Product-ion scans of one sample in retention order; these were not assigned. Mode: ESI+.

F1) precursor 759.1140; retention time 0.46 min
# SMALL PEAKS (below 10%)
136.061; 139.095; 275.080; 497.926; 540.098
# MID-SIZE PEAKS (10-50%)
121.065; 138.093; 623.027
# BIG PEAKS (above 50% of base peak)
622.031

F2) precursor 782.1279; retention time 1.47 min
# SMALL PEAKS (below 10%)
536.355; 623.034
# MID-SIZE PEAKS (10-50%)
145.084; 161.109; 622.027
# BIG PEAKS (above 50% of base peak)
144.082

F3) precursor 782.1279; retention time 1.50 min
# SMALL PEAKS (below 10%)
143.073; 162.111
# MID-SIZE PEAKS (10-50%)
145.085; 161.108; 622.032
# BIG PEAKS (above 50% of base peak)
144.082

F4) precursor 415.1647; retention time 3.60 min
# SMALL PEAKS (below 10%)
153.023; 171.035; 189.049; 207.055; 228.064; 246.074; 247.080; 264.086; 281.094; 415.164
# MID-SIZE PEAKS (10-50%)
209.050
# BIG PEAKS (above 50% of base peak)
227.060; 245.071; 263.081

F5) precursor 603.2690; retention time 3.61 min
# SMALL PEAKS (below 10%)
228.064; 230.055; 242.110; 246.073; 263.146; 264.084; 267.075; 267.122; 276.108; 281.086; 355.085; 413.064; 413.188; 417.166; 419.168; 433.176; 585.131
# MID-SIZE PEAKS (10-50%)
227.060; 245.071; 416.168
# BIG PEAKS (above 50% of base peak)
263.081; 415.166

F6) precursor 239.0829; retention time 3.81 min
# SMALL PEAKS (below 10%)
91.058; 92.050; 108.043; 121.048; 133.044; 147.055; 175.030; 181.085; 201.931
# MID-SIZE PEAKS (10-50%)
123.082; 132.046; 211.084
# BIG PEAKS (above 50% of base peak)
120.045; 239.081

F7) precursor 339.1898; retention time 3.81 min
# SMALL PEAKS (below 10%)
126.093; 137.081; 165.075; 248.049
# MID-SIZE PEAKS (10-50%)
136.077; 182.082
# BIG PEAKS (above 50% of base peak)
164.072

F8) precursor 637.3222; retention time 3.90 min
# SMALL PEAKS (below 10%)
137.058; 190.053; 257.129; 323.146; 329.155; 334.068; 346.180; 450.210
# MID-SIZE PEAKS (10-50%)
245.130; 288.143; 303.135; 306.153; 321.147; 333.065; 343.163; 345.177; 469.262; 512.239; 637.326
# BIG PEAKS (above 50% of base peak)
287.139; 305.150; 344.174

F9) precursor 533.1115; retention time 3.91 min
# SMALL PEAKS (below 10%)
108.043; 149.064; 208.076; 225.051; 277.097; 335.063; 338.076; 385.197; 453.106; 471.072; 491.127; 507.141; 508.140; 515.107; 531.302; 533.106
# MID-SIZE PEAKS (10-50%)
334.063; 385.045; 471.115; 489.120; 490.124
# BIG PEAKS (above 50% of base peak)
333.066

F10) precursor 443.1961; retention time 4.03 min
# SMALL PEAKS (below 10%)
123.045; 181.087; 185.050; 203.061; 225.110; 229.078; 235.132; 239.090; 242.082; 247.084; 260.089; 263.080; 279.094; 295.107; 302.197; 441.211; 443.196
# MID-SIZE PEAKS (10-50%)
223.066; 241.075; 278.105
# BIG PEAKS (above 50% of base peak)
259.086; 277.098

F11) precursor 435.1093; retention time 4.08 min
# SMALL PEAKS (below 10%)
91.055; 108.053; 124.046; 149.060; 152.059; 153.017; 324.058; 333.074; 371.093; 389.103; 400.093; 401.065; 402.080; 403.078
# MID-SIZE PEAKS (10-50%)
107.051; 311.055; 323.057; 384.069; 399.085; 418.101; 435.104
# BIG PEAKS (above 50% of base peak)
417.096

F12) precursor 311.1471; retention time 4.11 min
# SMALL PEAKS (below 10%)
91.056; 97.067; 105.070; 108.046; 109.064; 123.082; 127.053; 149.096; 156.012; 163.076; 181.084; 205.079; 207.089; 232.060; 235.085; 245.072; 281.091; 292.232
# MID-SIZE PEAKS (10-50%)
156.077; 206.083; 264.085
# BIG PEAKS (above 50% of base peak)
263.081

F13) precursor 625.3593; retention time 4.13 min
# SMALL PEAKS (below 10%)
331.954; 344.175; 393.972; 413.978; 455.988; 469.255; 475.995; 477.990; 541.011; 558.017; 593.335; 594.336
# MID-SIZE PEAKS (10-50%)
468.250; 540.007; 623.032
# BIG PEAKS (above 50% of base peak)
622.028

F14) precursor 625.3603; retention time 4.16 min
# SMALL PEAKS (below 10%)
301.155; 343.168; 344.174; 393.972; 413.977; 415.972; 455.989; 469.255; 475.995; 477.989; 541.010; 558.018; 594.337
# MID-SIZE PEAKS (10-50%)
468.250; 540.006; 593.333; 623.032
# BIG PEAKS (above 50% of base peak)
622.029

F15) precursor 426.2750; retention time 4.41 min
# SMALL PEAKS (below 10%)
83.087; 122.097; 123.042; 123.082; 124.078; 150.092; 166.091; 179.066; 237.110; 242.176; 273.103; 284.168; 291.114; 295.151; 300.184; 303.170; 313.165; 351.181
# MID-SIZE PEAKS (10-50%)
272.152; 302.195
# BIG PEAKS (above 50% of base peak)
301.193; 426.275

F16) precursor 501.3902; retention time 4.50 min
# SMALL PEAKS (below 10%)
137.059; 156.103; 161.136; 173.163; 187.147; 237.112; 392.276; 397.183; 481.363; 483.388; 499.327
# MID-SIZE PEAKS (10-50%)
243.172; 245.189; 293.213; 294.212; 345.147; 428.297; 463.348; 465.368; 466.375; 501.388
# BIG PEAKS (above 50% of base peak)
499.376

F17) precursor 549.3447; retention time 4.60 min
# SMALL PEAKS (below 10%)
137.059; 227.156; 261.111; 267.119; 285.170; 426.269; 427.277; 547.324; 547.377
# MID-SIZE PEAKS (10-50%)
299.176; 301.189; 424.261; 425.264; 549.345
# BIG PEAKS (above 50% of base peak)
300.183

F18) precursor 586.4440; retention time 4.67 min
# SMALL PEAKS (below 10%)
137.061; 142.126; 146.061; 163.111; 179.103; 227.211; 244.114; 269.132; 270.220; 283.133; 284.143; 287.140; 466.234; 527.426; 567.250; 583.313
# MID-SIZE PEAKS (10-50%)
123.042; 305.148; 508.409; 509.410; 526.424
# BIG PEAKS (above 50% of base peak)
586.442

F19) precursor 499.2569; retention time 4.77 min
# SMALL PEAKS (below 10%)
123.042; 181.086; 209.079; 213.080; 231.092; 237.110; 239.098; 251.096; 257.109; 267.120; 270.111; 288.121; 289.126; 307.131; 499.259
# MID-SIZE PEAKS (10-50%)
269.107; 306.131; 323.138
# BIG PEAKS (above 50% of base peak)
287.117; 305.128

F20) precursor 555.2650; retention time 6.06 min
# SMALL PEAKS (below 10%)
121.062; 179.069; 181.085; 195.098; 223.096; 267.122; 267.159; 279.119; 295.154; 297.137; 313.162; 325.163; 383.183; 425.215; 495.264; 527.277; 553.264
# MID-SIZE PEAKS (10-50%)
123.038; 137.058; 483.282
# BIG PEAKS (above 50% of base peak)
555.263

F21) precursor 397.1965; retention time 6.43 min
# SMALL PEAKS (below 10%)
93.070; 95.087; 105.070; 125.096; 135.117; 137.056; 149.133; 161.133; 162.137; 173.132; 179.068; 189.162; 193.084; 201.163; 289.214; 311.192; 395.211
# MID-SIZE PEAKS (10-50%)
109.102; 133.103; 209.079; 215.176
# BIG PEAKS (above 50% of base peak)
397.201

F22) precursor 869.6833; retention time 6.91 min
# SMALL PEAKS (below 10%)
123.046; 239.122; 243.206; 323.145; 381.313; 415.319; 491.304
# MID-SIZE PEAKS (10-50%)
397.311; 400.332
# BIG PEAKS (above 50% of base peak)
399.329

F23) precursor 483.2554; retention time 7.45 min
# MID-SIZE PEAKS (10-50%)
121.100; 137.057; 151.077; 165.053; 179.070; 189.046; 191.106; 197.043; 209.078; 219.099; 249.112; 251.128; 295.146; 353.153; 353.196; 369.188
# BIG PEAKS (above 50% of base peak)
123.042; 133.097; 181.086; 195.100; 221.118; 237.109

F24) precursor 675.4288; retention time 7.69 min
# SMALL PEAKS (below 10%)
123.041; 137.056; 191.106; 237.110; 377.207; 385.182; 490.292; 491.297; 604.363; 673.390
# MID-SIZE PEAKS (10-50%)
603.380
# BIG PEAKS (above 50% of base peak)
675.428

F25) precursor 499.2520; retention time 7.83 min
# MID-SIZE PEAKS (10-50%)
163.071; 177.091; 179.071; 181.086; 183.069; 197.079; 223.097; 251.133; 253.107; 267.123; 293.140; 295.148; 309.172; 441.208; 497.225
# BIG PEAKS (above 50% of base peak)
123.042; 137.057; 235.133; 237.110

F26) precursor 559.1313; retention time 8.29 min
# SMALL PEAKS (below 10%)
137.058; 179.073; 191.032; 195.102; 197.078; 235.133; 237.113; 253.136; 269.135; 293.137; 293.171; 295.152; 309.169; 311.146; 329.165; 353.197; 557.286
# MID-SIZE PEAKS (10-50%)
123.044; 181.084; 209.081; 313.164
# BIG PEAKS (above 50% of base peak)
559.132

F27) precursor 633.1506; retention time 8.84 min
# SMALL PEAKS (below 10%)
123.042; 137.061; 177.093; 181.081; 183.063; 235.129; 237.109; 253.145; 255.122; 265.105; 269.133; 295.152; 313.162; 325.158; 327.185; 329.159; 356.068; 357.069; 361.023; 631.328
# MID-SIZE PEAKS (10-50%)
197.078
# BIG PEAKS (above 50% of base peak)
633.148

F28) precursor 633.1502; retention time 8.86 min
# SMALL PEAKS (below 10%)
123.042; 179.071; 181.088; 183.064; 195.103; 197.080; 209.079; 226.950; 237.110; 252.130; 253.140; 269.142; 271.129; 295.110; 295.151; 309.170; 311.147; 327.141; 327.182; 631.337
# MID-SIZE PEAKS (10-50%)
329.159
# BIG PEAKS (above 50% of base peak)
633.151

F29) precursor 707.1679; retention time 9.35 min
# SMALL PEAKS (below 10%)
137.059; 181.084; 184.889; 195.101; 197.076; 209.081; 226.951; 237.110; 251.126; 253.141; 295.153; 309.122; 311.149; 349.196; 351.143; 351.177; 369.188; 388.200; 401.214; 705.358
# MID-SIZE PEAKS (10-50%)
123.042
# BIG PEAKS (above 50% of base peak)
707.170

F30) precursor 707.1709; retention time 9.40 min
# SMALL PEAKS (below 10%)
191.033; 195.100; 211.136; 223.098; 267.123; 311.182; 313.163; 323.145; 325.161; 327.177; 329.163; 383.197
# MID-SIZE PEAKS (10-50%)
123.043; 137.058; 181.083; 197.079; 237.113; 255.119; 295.154; 385.181; 705.371
# BIG PEAKS (above 50% of base peak)
707.168

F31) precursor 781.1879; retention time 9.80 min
# SMALL PEAKS (below 10%)
123.044; 137.054; 181.085; 193.086; 195.100; 197.082; 209.081; 211.096; 216.925; 225.072; 226.948; 237.112; 255.123; 295.155; 323.144; 329.162; 355.069; 369.194; 385.185; 425.218; 443.225
# BIG PEAKS (above 50% of base peak)
781.187

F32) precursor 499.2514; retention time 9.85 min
# MID-SIZE PEAKS (10-50%)
121.063; 137.058; 138.064; 158.965; 177.089; 179.068; 181.086; 193.085; 195.100; 197.079; 221.116; 223.094; 251.126; 253.102; 255.120; 295.152; 309.132; 309.169; 369.190; 497.277
# BIG PEAKS (above 50% of base peak)
123.043; 237.111

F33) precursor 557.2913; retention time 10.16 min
# MID-SIZE PEAKS (10-50%)
137.057; 193.086; 195.099; 197.078; 209.081; 223.097; 251.126; 253.141; 255.124; 267.117; 309.170; 311.148; 329.155; 353.196; 369.189; 555.289; 557.292
# BIG PEAKS (above 50% of base peak)
123.043; 179.068; 181.084; 237.110; 295.153

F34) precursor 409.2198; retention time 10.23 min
# MID-SIZE PEAKS (10-50%)
123.042; 137.057; 163.074; 177.091; 179.108; 181.084; 193.085; 195.101; 209.079; 221.118; 223.094; 251.125; 277.143; 291.159; 293.135; 295.152; 351.180; 407.205; 407.245
# BIG PEAKS (above 50% of base peak)
179.069; 237.110; 409.219

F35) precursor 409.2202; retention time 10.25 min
# MID-SIZE PEAKS (10-50%)
123.043; 163.074; 177.092; 179.107; 181.086; 193.084; 195.099; 209.079; 221.116; 223.096; 238.116; 251.126; 277.140; 279.119; 291.158; 295.153; 349.202; 351.179; 407.208; 409.220
# BIG PEAKS (above 50% of base peak)
179.069; 237.110

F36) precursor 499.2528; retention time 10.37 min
# MID-SIZE PEAKS (10-50%)
179.068; 179.104; 193.083; 195.101; 197.077; 209.081; 223.096; 235.131; 251.126; 253.106; 255.122; 295.154; 309.168; 311.145; 325.163; 369.189; 497.272; 499.251
# BIG PEAKS (above 50% of base peak)
123.043; 137.059; 181.085; 237.110

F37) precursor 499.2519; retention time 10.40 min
# MID-SIZE PEAKS (10-50%)
137.058; 158.966; 165.054; 179.070; 193.084; 197.080; 209.080; 223.094; 235.132; 237.147; 251.127; 253.104; 255.121; 283.115; 295.151; 309.170; 367.174; 497.279
# BIG PEAKS (above 50% of base peak)
123.042; 181.084; 195.100; 237.111

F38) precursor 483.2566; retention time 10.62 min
# MID-SIZE PEAKS (10-50%)
137.059; 177.087; 179.070; 193.084; 195.101; 197.077; 209.079; 221.115; 223.094; 235.132; 251.127; 255.120; 309.167; 351.180; 353.195; 481.252; 481.273; 483.259
# BIG PEAKS (above 50% of base peak)
123.042; 181.084; 237.112; 295.152

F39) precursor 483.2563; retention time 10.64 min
# MID-SIZE PEAKS (10-50%)
137.057; 163.074; 177.091; 179.069; 179.106; 193.084; 195.100; 209.080; 223.094; 235.133; 238.114; 277.142; 293.139; 351.179; 353.192; 481.245; 481.274; 483.257
# BIG PEAKS (above 50% of base peak)
123.042; 181.085; 237.111; 295.152

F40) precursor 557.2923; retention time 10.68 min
# MID-SIZE PEAKS (10-50%)
137.059; 158.966; 195.100; 211.096; 216.925; 221.115; 223.095; 226.953; 235.132; 253.140; 255.122; 309.170; 311.145; 313.164; 329.160; 369.190; 557.296
# BIG PEAKS (above 50% of base peak)
123.043; 181.085; 197.079; 237.111; 295.153

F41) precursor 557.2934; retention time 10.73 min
# MID-SIZE PEAKS (10-50%)
137.058; 158.965; 179.069; 193.085; 209.080; 221.116; 223.094; 226.952; 251.128; 253.144; 255.119; 295.153; 311.150; 313.163; 367.210; 555.308; 557.292
# BIG PEAKS (above 50% of base peak)
123.043; 181.085; 195.101; 197.079; 237.109

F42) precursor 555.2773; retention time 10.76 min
# MID-SIZE PEAKS (10-50%)
121.064; 158.966; 179.069; 193.085; 197.080; 216.923; 223.094; 226.951; 235.131; 239.124; 251.127; 253.145; 255.123; 311.148; 325.164; 553.302
# BIG PEAKS (above 50% of base peak)
123.042; 137.058; 181.085; 195.100; 237.111; 295.154

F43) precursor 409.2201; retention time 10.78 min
# MID-SIZE PEAKS (10-50%)
123.042; 147.003; 177.091; 179.104; 181.085; 195.099; 205.046; 209.082; 223.095; 235.130; 251.127; 291.159; 293.136; 295.150; 349.166; 349.199; 351.146; 351.179; 407.206; 409.218
# BIG PEAKS (above 50% of base peak)
179.068; 237.110

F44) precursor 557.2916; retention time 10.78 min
# MID-SIZE PEAKS (10-50%)
137.058; 158.963; 179.071; 193.086; 195.100; 197.079; 209.079; 223.097; 251.129; 253.142; 255.121; 283.116; 293.138; 311.146; 313.162; 555.277; 555.309; 557.297
# BIG PEAKS (above 50% of base peak)
123.043; 181.085; 237.110; 295.152

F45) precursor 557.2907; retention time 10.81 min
# MID-SIZE PEAKS (10-50%)
137.059; 158.965; 179.069; 193.082; 195.100; 197.080; 209.079; 216.922; 226.950; 235.132; 253.139; 255.120; 267.121; 269.137; 555.280; 557.299
# BIG PEAKS (above 50% of base peak)
123.042; 181.086; 237.112; 251.126; 295.153; 311.148

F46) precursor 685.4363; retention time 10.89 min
# SMALL PEAKS (below 10%)
123.043; 137.059; 181.087; 195.101; 197.079; 209.079; 237.113; 255.122; 265.109; 267.125; 295.156; 311.151; 323.153; 325.166; 329.157; 341.160; 367.175; 369.190; 381.189; 385.187; 425.216
# BIG PEAKS (above 50% of base peak)
685.436

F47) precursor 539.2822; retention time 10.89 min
# MID-SIZE PEAKS (10-50%)
137.059; 163.073; 177.090; 179.068; 193.086; 209.078; 223.095; 235.133; 267.124; 293.136; 293.176; 309.170; 311.150; 351.175; 353.195; 409.222; 537.266
# BIG PEAKS (above 50% of base peak)
123.042; 181.085; 195.101; 237.112; 295.152

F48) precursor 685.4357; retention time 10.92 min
# SMALL PEAKS (below 10%)
123.043; 137.058; 181.085; 195.101; 197.079; 209.078; 216.925; 226.952; 237.109; 253.105; 255.122; 267.123; 295.149; 311.149; 323.146; 325.164; 329.158; 343.174; 369.190; 381.189; 385.186
# BIG PEAKS (above 50% of base peak)
685.435

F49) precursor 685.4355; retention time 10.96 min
# SMALL PEAKS (below 10%)
123.042; 137.057; 181.084; 195.098; 197.079; 209.081; 211.094; 226.955; 237.110; 251.126; 253.140; 255.120; 267.121; 271.116; 295.151; 311.149; 323.146; 329.157; 369.192; 383.168; 385.183
# BIG PEAKS (above 50% of base peak)
685.436

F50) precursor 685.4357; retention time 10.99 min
# SMALL PEAKS (below 10%)
123.043; 137.059; 179.105; 181.085; 195.101; 197.078; 209.079; 223.095; 226.952; 237.111; 253.105; 255.121; 295.155; 325.167; 329.158; 341.160; 369.189; 381.189; 385.184; 683.317; 683.414
# BIG PEAKS (above 50% of base peak)
685.436

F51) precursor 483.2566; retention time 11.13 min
# MID-SIZE PEAKS (10-50%)
121.063; 137.058; 139.075; 163.073; 179.070; 181.085; 193.084; 209.080; 223.095; 235.132; 251.128; 255.123; 293.139; 351.179; 353.193; 481.238; 481.270; 483.256
# BIG PEAKS (above 50% of base peak)
123.043; 195.100; 237.110; 295.153

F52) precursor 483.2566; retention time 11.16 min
# MID-SIZE PEAKS (10-50%)
121.063; 177.088; 193.084; 209.077; 221.115; 235.131; 251.126; 253.142; 277.142; 293.138; 296.156; 353.195; 481.254; 481.277; 483.261
# BIG PEAKS (above 50% of base peak)
123.042; 179.069; 181.084; 195.101; 223.095; 237.110; 295.153

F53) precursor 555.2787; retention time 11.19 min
# MID-SIZE PEAKS (10-50%)
90.979; 137.059; 158.964; 177.090; 179.072; 193.085; 197.081; 209.080; 221.115; 223.096; 226.950; 235.133; 251.127; 311.150; 369.187; 553.296; 555.279
# BIG PEAKS (above 50% of base peak)
123.042; 181.085; 195.099; 237.110; 295.150

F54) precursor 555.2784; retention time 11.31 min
# MID-SIZE PEAKS (10-50%)
158.965; 177.091; 193.086; 209.079; 223.095; 226.954; 235.131; 253.140; 255.123; 423.203; 553.292; 555.279
# BIG PEAKS (above 50% of base peak)
123.043; 137.058; 179.069; 181.086; 195.101; 197.081; 237.110; 251.126; 295.154; 311.146

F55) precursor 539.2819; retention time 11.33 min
# SMALL PEAKS (below 10%)
223.095; 255.118; 335.181; 353.193
# MID-SIZE PEAKS (10-50%)
123.043; 177.089; 179.068; 181.084; 193.086; 195.100; 235.131; 237.110; 251.127; 281.296; 283.282; 293.140; 295.154; 299.305; 351.178; 537.303; 539.280
# BIG PEAKS (above 50% of base peak)
282.279

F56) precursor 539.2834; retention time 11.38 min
# MID-SIZE PEAKS (10-50%)
123.042; 137.058; 179.069; 181.085; 195.099; 209.078; 223.094; 235.130; 237.111; 251.128; 279.121; 281.299; 283.285; 293.138; 295.152; 299.305; 311.149; 351.180; 537.264; 537.293; 539.279
# BIG PEAKS (above 50% of base peak)
282.281

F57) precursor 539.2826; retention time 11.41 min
# MID-SIZE PEAKS (10-50%)
123.042; 179.069; 193.087; 195.100; 197.082; 207.100; 209.078; 223.095; 235.132; 251.126; 253.142; 277.141; 283.282; 293.139; 295.151; 299.305; 353.192; 537.277; 539.286
# BIG PEAKS (above 50% of base peak)
181.084; 237.112; 282.281

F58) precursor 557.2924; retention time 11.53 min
# MID-SIZE PEAKS (10-50%)
137.057; 177.089; 179.070; 183.065; 195.098; 197.078; 211.094; 223.095; 226.952; 235.130; 239.126; 251.126; 255.120; 295.151; 309.169; 311.147; 313.163; 351.178; 557.292
# BIG PEAKS (above 50% of base peak)
123.042; 181.085; 237.111

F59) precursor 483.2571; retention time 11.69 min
# MID-SIZE PEAKS (10-50%)
137.058; 177.090; 179.069; 179.105; 183.063; 193.085; 195.100; 197.080; 209.079; 209.114; 223.095; 235.131; 251.126; 255.122; 353.196; 481.240; 481.276; 483.256
# BIG PEAKS (above 50% of base peak)
123.043; 181.085; 237.110; 295.153

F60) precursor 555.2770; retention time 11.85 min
# MID-SIZE PEAKS (10-50%)
137.059; 158.966; 177.090; 179.069; 193.085; 197.079; 209.080; 211.096; 235.133; 239.126; 251.125; 253.141; 255.121; 293.139; 311.148; 553.300; 555.278
# BIG PEAKS (above 50% of base peak)
123.043; 181.084; 195.101; 237.111; 295.152

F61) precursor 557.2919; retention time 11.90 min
# MID-SIZE PEAKS (10-50%)
137.059; 158.967; 177.090; 179.068; 193.084; 197.079; 211.096; 223.094; 226.953; 235.130; 251.125; 255.123; 267.120; 311.145; 353.195; 555.293; 557.286
# BIG PEAKS (above 50% of base peak)
123.042; 181.085; 195.102; 237.110; 295.151

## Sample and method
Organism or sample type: Ceratotherium simum simum
Mass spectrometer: maXis
Study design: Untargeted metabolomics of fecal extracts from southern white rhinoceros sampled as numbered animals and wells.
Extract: methanol
Material: feces
Method: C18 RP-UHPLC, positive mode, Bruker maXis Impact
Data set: SD Zoo - TheWilds - Maxis
Keywords: Rhino, fecal
Accession: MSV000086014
